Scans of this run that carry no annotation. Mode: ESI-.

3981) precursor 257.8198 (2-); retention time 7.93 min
[219.846, 481]  [221.843, 999]  [257.820, 23]

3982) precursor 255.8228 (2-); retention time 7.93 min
[201.835, 21]  [219.846, 999]

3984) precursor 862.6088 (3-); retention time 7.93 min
[219.502, 999]

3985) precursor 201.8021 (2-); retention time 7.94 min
[141.867, 66]  [159.878, 32]  [159.893, 152]  [164.836, 999]  [166.833, 317]  [201.802, 856]  [219.845, 78]

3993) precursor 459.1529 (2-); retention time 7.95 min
[60.575, 38]  [162.839, 27]  [219.003, 75]  [222.851, 25]  [245.091, 999]  [248.385, 28]  [358.996, 27]  [399.000, 24]  [418.987, 28]  [459.153, 320]

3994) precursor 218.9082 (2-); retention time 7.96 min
[129.867, 232]  [160.842, 999]  [170.987, 263]  [174.990, 534]  [178.992, 306]  [190.993, 167]  [198.981, 376]  [199.000, 368]  [201.835, 293]  [201.880, 163]

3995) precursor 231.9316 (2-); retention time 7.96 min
[99.925, 907]  [100.933, 396]  [115.920, 585]  [116.928, 484]  [127.869, 940]  [142.943, 384]  [143.951, 479]  [175.942, 999]  [186.935, 472]  [187.942, 607]

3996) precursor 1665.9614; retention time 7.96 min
[185.638, 627]  [280.562, 607]  [312.255, 616]  [464.278, 629]  [702.266, 999]  [987.677, 643]

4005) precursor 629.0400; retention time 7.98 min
[57.900, 18]  [119.881, 18]  [162.839, 23]  [173.104, 17]  [609.036, 33]  [629.039, 999]

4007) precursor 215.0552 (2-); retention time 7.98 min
[122.893, 73]  [125.873, 999]  [126.880, 69]  [128.995, 45]  [157.863, 283]  [166.993, 105]  [182.860, 136]  [194.987, 190]  [195.007, 51]  [219.117, 79]

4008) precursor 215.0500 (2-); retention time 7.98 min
[122.894, 59]  [125.872, 999]  [126.880, 62]  [128.995, 44]  [153.128, 39]  [157.863, 282]  [159.042, 38]  [166.992, 87]  [182.859, 123]  [194.988, 172]

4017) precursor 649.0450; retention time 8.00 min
[60.924, 39]  [213.015, 32]  [219.002, 16]  [238.859, 14]  [347.012, 28]  [387.027, 30]  [435.022, 201]  [580.053, 26]  [629.036, 35]  [649.046, 999]

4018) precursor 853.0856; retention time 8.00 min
[195.042, 97]  [211.083, 80]  [215.176, 999]  [215.202, 477]  [240.201, 112]  [780.865, 99]  [853.089, 549]

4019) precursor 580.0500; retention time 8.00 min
[60.925, 11]  [215.104, 13]  [215.163, 51]  [215.199, 37]  [367.035, 85]  [399.907, 10]  [491.047, 17]  [559.037, 15]  [560.042, 23]  [580.050, 999]

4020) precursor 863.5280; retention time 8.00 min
[210.986, 528]  [213.015, 999]  [242.918, 483]  [278.281, 537]  [291.244, 521]  [318.942, 465]  [465.282, 521]

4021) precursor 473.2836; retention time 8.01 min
[60.070, 33]  [94.950, 42]  [162.839, 33]  [205.160, 45]  [412.986, 55]  [452.981, 38]  [473.283, 999]

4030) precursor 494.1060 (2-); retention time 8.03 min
[60.742, 120]  [60.745, 192]  [202.887, 137]  [204.839, 220]  [215.944, 999]  [220.853, 434]  [222.850, 894]  [456.136, 163]  [458.131, 535]  [494.106, 250]

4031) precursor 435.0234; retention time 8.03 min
[218.053, 32]  [282.291, 5]  [306.998, 8]  [327.005, 23]  [328.986, 6]  [347.012, 21]  [374.987, 9]  [395.011, 6]  [415.019, 26]  [435.023, 999]

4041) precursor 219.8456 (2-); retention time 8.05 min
[129.866, 16]  [159.893, 7]  [160.842, 107]  [184.876, 12]  [201.835, 13]  [201.880, 10]  [202.887, 16]  [219.846, 999]

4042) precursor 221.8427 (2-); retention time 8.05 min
[154.992, 8]  [161.893, 8]  [162.839, 142]  [176.837, 18]  [186.873, 7]  [202.888, 10]  [203.832, 25]  [204.883, 10]  [215.571, 30]  [221.843, 999]

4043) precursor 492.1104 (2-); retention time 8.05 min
[60.929, 169]  [82.714, 74]  [160.842, 99]  [192.296, 82]  [202.842, 141]  [202.888, 151]  [220.853, 999]  [269.629, 76]  [436.974, 82]  [456.132, 506]

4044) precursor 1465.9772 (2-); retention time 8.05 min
[104.856, 680]  [259.367, 699]  [474.255, 739]  [701.928, 991]  [816.306, 859]  [1147.265, 938]  [1305.966, 999]

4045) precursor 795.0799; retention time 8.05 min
[60.920, 383]  [594.973, 242]  [639.177, 270]  [701.792, 500]  [795.075, 999]

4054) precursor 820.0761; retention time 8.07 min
[57.946, 104]  [60.922, 135]  [60.925, 247]  [170.022, 130]  [207.070, 135]  [287.783, 142]  [294.256, 137]  [701.333, 215]  [820.078, 999]

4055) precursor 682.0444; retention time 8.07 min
[60.923, 75]  [143.011, 172]  [213.014, 366]  [229.010, 68]  [239.012, 53]  [301.705, 81]  [452.924, 47]  [453.034, 999]  [650.062, 61]  [682.042, 480]

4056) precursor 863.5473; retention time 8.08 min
[90.058, 132]  [94.036, 128]  [94.045, 134]  [98.039, 145]  [213.015, 347]  [215.965, 999]  [215.991, 456]  [331.900, 134]  [630.350, 171]

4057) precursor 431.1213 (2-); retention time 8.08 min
[60.739, 64]  [143.050, 72]  [173.058, 417]  [199.037, 615]  [215.974, 320]  [231.011, 95]  [231.075, 999]  [391.001, 113]  [411.005, 143]  [431.116, 215]

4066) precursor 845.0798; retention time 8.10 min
[60.923, 581]  [60.926, 483]  [149.913, 342]  [616.758, 426]  [702.474, 521]  [702.593, 812]  [841.135, 475]  [845.076, 999]

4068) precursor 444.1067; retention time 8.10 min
[160.842, 999]  [162.839, 53]  [218.097, 88]  [409.140, 34]  [444.107, 320]

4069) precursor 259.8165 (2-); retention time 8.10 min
[203.832, 26]  [217.850, 21]  [218.086, 38]  [221.843, 999]  [223.839, 574]  [259.817, 29]

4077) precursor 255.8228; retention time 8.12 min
[219.846, 999]

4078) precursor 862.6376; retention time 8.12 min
[60.921, 999]  [70.987, 335]  [202.909, 376]  [213.014, 856]  [301.709, 799]  [702.443, 583]

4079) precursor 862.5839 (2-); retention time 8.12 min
[60.562, 773]  [83.358, 473]  [135.832, 451]  [181.414, 479]  [213.016, 945]  [219.488, 999]  [219.512, 766]  [233.220, 543]  [300.548, 442]  [737.073, 557]

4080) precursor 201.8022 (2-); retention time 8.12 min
[141.867, 65]  [159.878, 23]  [159.893, 164]  [164.836, 999]  [166.833, 301]  [184.876, 22]  [201.802, 868]  [215.215, 21]  [215.242, 34]  [219.845, 69]

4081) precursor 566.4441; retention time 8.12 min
[55.018, 85]  [99.008, 999]  [140.911, 67]  [215.222, 870]  [222.215, 63]  [423.316, 54]

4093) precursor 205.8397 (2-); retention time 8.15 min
[123.877, 21]  [125.872, 999]  [157.863, 260]  [160.842, 269]  [161.849, 260]  [205.840, 33]

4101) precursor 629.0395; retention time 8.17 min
[153.018, 16]  [241.287, 17]  [286.269, 16]  [362.240, 41]  [443.006, 17]  [521.023, 21]  [629.040, 999]

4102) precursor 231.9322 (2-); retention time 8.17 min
[99.925, 834]  [100.933, 333]  [115.920, 536]  [116.928, 463]  [127.870, 864]  [129.935, 338]  [143.951, 422]  [175.942, 999]  [186.935, 485]  [187.942, 586]

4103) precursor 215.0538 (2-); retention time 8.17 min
[122.893, 57]  [125.873, 999]  [126.880, 67]  [128.995, 61]  [157.863, 288]  [166.992, 123]  [182.859, 167]  [194.987, 179]  [195.007, 62]  [219.122, 86]

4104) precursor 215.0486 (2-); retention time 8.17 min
[122.893, 61]  [125.872, 999]  [126.880, 66]  [128.995, 62]  [157.863, 275]  [166.992, 134]  [182.860, 148]  [186.898, 51]  [194.987, 215]  [219.114, 84]

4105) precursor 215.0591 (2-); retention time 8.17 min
[125.872, 999]  [126.880, 65]  [128.995, 57]  [157.863, 316]  [159.042, 53]  [166.992, 113]  [182.860, 187]  [194.987, 226]  [195.007, 57]  [219.114, 68]

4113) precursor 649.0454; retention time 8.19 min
[213.015, 19]  [215.186, 134]  [347.011, 16]  [367.019, 13]  [387.028, 12]  [435.023, 146]  [521.022, 12]  [580.050, 20]  [629.039, 34]  [649.046, 999]

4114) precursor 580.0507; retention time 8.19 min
[60.925, 24]  [190.220, 8]  [367.035, 102]  [389.186, 8]  [438.764, 8]  [491.045, 19]  [525.992, 8]  [559.037, 15]  [560.040, 24]  [580.050, 999]

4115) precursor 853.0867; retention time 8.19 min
[60.923, 330]  [213.014, 146]  [702.715, 260]  [853.088, 999]

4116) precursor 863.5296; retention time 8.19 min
[168.104, 234]  [213.015, 385]  [219.014, 999]

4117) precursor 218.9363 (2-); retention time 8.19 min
[129.867, 176]  [160.842, 999]  [170.987, 140]  [174.990, 427]  [178.992, 256]  [190.992, 140]  [198.981, 213]  [199.000, 316]  [201.835, 265]  [201.879, 142]

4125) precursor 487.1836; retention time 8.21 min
[73.040, 740]  [83.892, 40]  [85.040, 75]  [160.842, 39]  [173.058, 94]  [211.986, 40]  [215.944, 384]  [259.107, 999]  [426.995, 52]  [487.184, 647]

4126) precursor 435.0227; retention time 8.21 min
[114.998, 5]  [219.099, 28]  [307.000, 9]  [327.006, 24]  [347.013, 26]  [351.349, 6]  [374.992, 8]  [395.006, 6]  [415.015, 24]  [435.024, 999]

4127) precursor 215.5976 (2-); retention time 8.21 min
[60.926, 22]  [122.894, 37]  [125.872, 999]  [126.880, 78]  [157.863, 285]  [166.993, 36]  [170.872, 27]  [182.861, 27]  [194.987, 77]

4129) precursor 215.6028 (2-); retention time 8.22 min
[122.893, 22]  [125.872, 999]  [126.880, 77]  [157.863, 262]  [166.992, 41]  [170.870, 36]  [182.860, 27]  [194.988, 59]  [219.077, 30]

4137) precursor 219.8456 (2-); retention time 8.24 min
[129.867, 16]  [143.898, 6]  [159.893, 7]  [160.842, 92]  [184.876, 13]  [201.835, 14]  [201.880, 9]  [202.887, 18]  [219.846, 999]

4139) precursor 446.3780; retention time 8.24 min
[160.841, 18]  [162.839, 318]  [163.076, 250]  [219.010, 42]  [221.796, 8]  [428.367, 12]  [446.377, 999]

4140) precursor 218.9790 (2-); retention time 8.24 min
[129.867, 213]  [160.841, 999]  [170.987, 168]  [174.990, 589]  [178.992, 231]  [184.877, 143]  [198.983, 287]  [198.999, 275]  [201.835, 363]  [202.887, 163]

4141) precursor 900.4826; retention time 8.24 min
[78.958, 378]  [152.995, 999]  [153.845, 198]  [213.244, 216]  [241.034, 229]  [262.009, 259]  [359.192, 238]  [512.463, 219]  [590.250, 354]  [702.257, 501]

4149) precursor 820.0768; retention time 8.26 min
[87.884, 95]  [215.972, 999]  [301.711, 191]  [820.079, 890]

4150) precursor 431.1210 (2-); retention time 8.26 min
[60.924, 91]  [160.842, 58]  [171.057, 72]  [173.058, 478]  [199.038, 651]  [231.010, 64]  [231.075, 999]  [301.657, 98]  [390.997, 123]  [411.003, 118]

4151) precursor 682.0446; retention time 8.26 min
[143.011, 230]  [213.015, 333]  [228.260, 46]  [247.011, 45]  [323.243, 51]  [403.036, 62]  [453.034, 999]  [650.050, 73]  [666.098, 47]  [682.043, 533]

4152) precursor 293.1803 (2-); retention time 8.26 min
[60.931, 20]  [96.959, 536]  [103.919, 20]  [164.835, 19]  [233.005, 15]  [242.986, 14]  [244.983, 13]  [252.987, 47]  [272.996, 43]  [293.180, 999]

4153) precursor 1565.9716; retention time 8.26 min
[146.325, 949]  [223.333, 999]  [291.943, 889]

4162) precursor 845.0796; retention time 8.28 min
[60.925, 999]  [341.422, 365]  [457.734, 360]  [702.871, 387]  [845.070, 974]

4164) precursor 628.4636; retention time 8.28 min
[60.925, 51]  [60.928, 29]  [79.956, 31]  [174.151, 27]  [257.002, 28]  [267.144, 34]  [362.238, 999]  [501.024, 34]  [608.029, 40]  [628.462, 132]

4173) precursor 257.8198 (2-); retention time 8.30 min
[218.165, 20]  [219.846, 470]  [221.843, 999]  [257.820, 25]

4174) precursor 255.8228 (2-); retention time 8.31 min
[219.846, 999]

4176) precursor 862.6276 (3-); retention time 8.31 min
[217.025, 999]  [435.023, 203]

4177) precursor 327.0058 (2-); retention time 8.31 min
[60.655, 41]  [105.994, 21]  [197.123, 19]  [217.006, 101]  [217.032, 39]  [240.991, 39]  [286.991, 98]  [301.697, 26]  [306.999, 239]  [327.006, 999]

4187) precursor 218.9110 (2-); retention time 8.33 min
[160.842, 999]  [170.987, 415]  [174.989, 791]  [178.993, 428]  [190.992, 261]  [198.982, 386]  [199.000, 460]  [201.835, 287]  [215.764, 588]  [215.791, 319]

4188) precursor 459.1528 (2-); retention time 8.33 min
[60.923, 32]  [60.926, 37]  [201.102, 20]  [222.852, 22]  [245.091, 999]  [301.705, 45]  [325.001, 21]  [398.987, 22]  [418.989, 20]  [459.151, 250]

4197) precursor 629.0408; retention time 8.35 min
[83.870, 16]  [230.020, 18]  [347.211, 22]  [362.238, 295]  [363.243, 52]  [500.012, 18]  [500.400, 19]  [521.020, 27]  [563.968, 18]  [629.040, 999]

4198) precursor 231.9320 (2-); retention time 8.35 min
[99.925, 926]  [100.933, 418]  [115.920, 588]  [116.928, 517]  [127.869, 593]  [129.936, 328]  [143.952, 521]  [175.942, 999]  [186.934, 494]  [187.941, 650]

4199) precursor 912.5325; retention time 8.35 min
[63.925, 221]  [66.890, 202]  [166.923, 200]  [193.198, 194]  [219.117, 999]  [283.245, 375]  [327.233, 530]  [343.115, 204]  [662.420, 211]  [721.040, 246]

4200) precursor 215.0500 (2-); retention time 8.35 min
[60.924, 53]  [122.894, 75]  [125.872, 999]  [126.880, 60]  [128.995, 83]  [157.863, 304]  [166.992, 148]  [182.859, 230]  [194.988, 302]  [195.006, 52]

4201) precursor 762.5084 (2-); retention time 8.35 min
[60.922, 660]  [61.988, 892]  [165.372, 237]  [253.218, 698]  [257.229, 265]  [260.743, 239]  [301.220, 999]  [301.658, 410]  [411.507, 277]  [701.469, 363]

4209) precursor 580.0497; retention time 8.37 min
[60.926, 21]  [252.078, 7]  [367.036, 85]  [432.016, 10]  [491.049, 13]  [515.677, 9]  [541.820, 8]  [559.035, 20]  [560.043, 23]  [580.050, 999]

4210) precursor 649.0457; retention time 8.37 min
[213.015, 35]  [219.096, 26]  [219.122, 42]  [347.014, 28]  [387.021, 22]  [435.023, 186]  [501.011, 16]  [580.050, 20]  [629.052, 18]  [649.046, 999]

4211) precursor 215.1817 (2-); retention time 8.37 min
[125.872, 999]  [126.880, 64]  [128.995, 55]  [157.863, 259]  [166.992, 132]  [170.870, 47]  [182.860, 139]  [194.987, 191]  [195.006, 56]  [219.122, 59]

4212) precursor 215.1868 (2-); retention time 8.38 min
[60.926, 38]  [122.893, 46]  [125.872, 999]  [126.880, 66]  [128.995, 47]  [157.863, 303]  [159.042, 51]  [166.992, 126]  [182.859, 162]  [194.988, 191]

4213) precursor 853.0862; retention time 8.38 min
[60.922, 553]  [74.009, 170]  [101.986, 167]  [301.704, 485]  [699.992, 200]  [702.345, 379]  [853.086, 999]

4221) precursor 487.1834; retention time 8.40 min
[60.926, 47]  [73.040, 689]  [85.040, 81]  [141.164, 40]  [155.979, 35]  [173.058, 100]  [259.107, 999]  [305.796, 39]  [467.004, 44]  [487.184, 851]

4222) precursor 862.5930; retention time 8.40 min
[64.929, 224]  [130.048, 202]  [132.054, 214]  [144.159, 231]  [213.015, 792]  [219.099, 999]

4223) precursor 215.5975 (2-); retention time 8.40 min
[60.925, 33]  [122.893, 31]  [125.872, 999]  [126.880, 91]  [157.863, 266]  [166.992, 49]  [170.870, 45]  [182.859, 39]  [194.987, 106]  [197.117, 27]

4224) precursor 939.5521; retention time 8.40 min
[147.825, 990]  [276.720, 957]  [356.148, 927]  [410.788, 939]  [430.952, 999]

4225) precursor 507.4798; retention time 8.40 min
[52.973, 31]  [64.883, 22]  [148.824, 24]  [219.024, 25]  [226.224, 25]  [293.869, 23]  [295.888, 30]  [301.705, 48]  [507.479, 999]

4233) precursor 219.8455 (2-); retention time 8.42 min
[129.867, 16]  [143.898, 6]  [158.885, 6]  [159.894, 10]  [160.842, 82]  [184.876, 12]  [201.834, 14]  [201.880, 10]  [202.887, 15]  [219.845, 999]

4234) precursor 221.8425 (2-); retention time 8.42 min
[60.923, 8]  [154.992, 8]  [161.894, 7]  [162.839, 110]  [176.836, 20]  [186.873, 9]  [203.832, 23]  [204.883, 9]  [219.845, 7]  [221.843, 999]

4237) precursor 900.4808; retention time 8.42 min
[78.958, 568]  [96.104, 195]  [152.996, 999]  [153.008, 213]  [327.235, 314]  [388.175, 193]  [652.327, 193]  [702.797, 277]

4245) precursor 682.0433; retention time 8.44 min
[60.924, 127]  [72.907, 42]  [92.941, 42]  [129.112, 42]  [143.010, 274]  [213.015, 452]  [229.009, 70]  [301.703, 145]  [453.034, 999]  [682.044, 512]

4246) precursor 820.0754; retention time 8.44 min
[60.925, 447]  [275.858, 160]  [345.976, 193]  [608.556, 174]  [702.949, 198]  [763.316, 197]  [786.773, 178]  [820.078, 999]

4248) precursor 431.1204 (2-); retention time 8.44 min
[60.926, 90]  [143.050, 47]  [173.058, 445]  [199.037, 738]  [231.010, 51]  [231.075, 999]  [301.703, 100]  [390.996, 119]  [411.005, 185]  [431.115, 167]

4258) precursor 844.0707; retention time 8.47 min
[60.924, 999]  [60.927, 673]  [394.833, 604]  [558.695, 539]  [701.275, 576]

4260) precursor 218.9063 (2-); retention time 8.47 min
[129.866, 213]  [132.990, 144]  [160.842, 999]  [170.987, 252]  [174.990, 836]  [178.993, 404]  [190.992, 253]  [198.982, 364]  [198.999, 389]  [201.835, 435]

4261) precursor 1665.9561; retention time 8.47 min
[118.831, 239]  [158.589, 244]  [169.385, 247]  [277.399, 274]  [712.168, 999]  [1418.310, 305]

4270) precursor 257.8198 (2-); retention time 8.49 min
[219.846, 465]  [221.843, 999]  [257.820, 30]

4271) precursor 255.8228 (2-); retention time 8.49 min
[219.846, 999]

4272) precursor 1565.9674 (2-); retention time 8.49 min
[188.766, 549]  [224.561, 578]  [461.787, 539]  [623.215, 565]  [701.367, 999]  [767.313, 499]  [817.612, 589]

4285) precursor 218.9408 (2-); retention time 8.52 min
[129.866, 208]  [160.842, 999]  [170.987, 193]  [174.989, 660]  [178.993, 270]  [190.992, 153]  [198.983, 303]  [198.999, 393]  [201.835, 303]  [202.887, 174]

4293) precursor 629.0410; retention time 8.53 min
[60.925, 19]  [60.928, 36]  [61.050, 18]  [75.946, 17]  [214.969, 17]  [214.996, 23]  [215.025, 104]  [215.062, 101]  [609.033, 29]  [629.040, 999]

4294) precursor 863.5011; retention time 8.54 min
[213.015, 710]  [219.113, 999]  [311.844, 261]  [426.447, 177]

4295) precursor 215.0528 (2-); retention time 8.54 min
[125.873, 999]  [126.880, 56]  [128.995, 67]  [157.863, 277]  [166.992, 170]  [182.860, 247]  [186.897, 51]  [194.987, 303]  [195.007, 90]  [219.105, 63]

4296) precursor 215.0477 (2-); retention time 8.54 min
[60.925, 65]  [122.893, 74]  [125.872, 999]  [126.880, 68]  [128.995, 103]  [157.862, 292]  [159.042, 65]  [166.992, 201]  [182.860, 214]  [194.988, 274]

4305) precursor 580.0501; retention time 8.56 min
[59.013, 7]  [60.925, 7]  [60.927, 6]  [367.035, 65]  [491.045, 14]  [511.049, 7]  [540.038, 8]  [559.031, 23]  [560.045, 20]  [580.050, 999]

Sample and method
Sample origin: Danio rerio
Instrument: Thermo Q Exactive HF-X Orbitrap
Time: 4 weeks
Genotype: tango2 mutant
Material: muscle
Method: reversed phase C18, positive/negative switching, lipidomics
Run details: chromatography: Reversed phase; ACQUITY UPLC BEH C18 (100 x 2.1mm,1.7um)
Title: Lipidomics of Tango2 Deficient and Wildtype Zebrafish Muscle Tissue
